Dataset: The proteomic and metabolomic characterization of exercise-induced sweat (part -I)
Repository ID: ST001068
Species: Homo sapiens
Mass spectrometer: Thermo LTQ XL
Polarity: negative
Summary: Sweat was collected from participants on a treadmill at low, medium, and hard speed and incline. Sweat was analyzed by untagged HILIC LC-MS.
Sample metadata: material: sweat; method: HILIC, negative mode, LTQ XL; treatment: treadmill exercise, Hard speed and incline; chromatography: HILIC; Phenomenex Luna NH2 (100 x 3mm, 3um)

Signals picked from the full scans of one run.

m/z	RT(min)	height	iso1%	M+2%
180.973	7.40	1.7e4	-	-
123.061	8.63	1.8e4	-	-
128.036	9.51	1.8e4	-	-
128.036	9.73	1.7e4	-	-
134.037	9.78	1.9e4	-	-
107.045	9.79	1.9e4	-	-
134.036	10.08	1.6e4	-	-
174.957	10.09	1.5e4	-	-
134.037	10.23	1.8e4	-	-
118.052	10.34	1.7e4	-	-
120.057	10.47	1.8e4	-	-
115.040	10.47	1.7e4	-	-
111.021	10.65	1.8e4	-	-
120.057	10.68	1.7e4	-	-
110.037	10.93	1.6e4	-	-
129.056	11.01	1.6e4	-	-
145.052	11.14	1.9e4	-	-
108.021	11.26	1.5e4	-	-
125.036	11.34	1.8e4	-	-
186.823	11.41	1.7e4	-	-
186.814	11.43	1.9e4	-	-
125.036	11.51	1.8e4	-	-
107.036	11.52	1.6e4	-	-
111.021	11.57	1.7e4	-	-
123.020	11.60	1.6e4	-	-
108.021	11.63	1.6e4	-	-
186.817	11.72	1.8e4	-	-
111.020	11.99	1.7e4	-	-
107.045	12.02	1.9e4	-	-
100.961	12.14	1.9e4	-	-
186.829	12.32	1.6e4	-	-
137.010	12.34	1.3e4	-	-
101.025	12.58	1.8e4	-	-
109.041	12.61	1.8e4	-	-
115.041	12.67	1.7e4	-	-
104.036	13.14	1.9e4	-	-
166.015	14.41	1.8e4	-	-
186.782	20.66	1.5e4	-	-
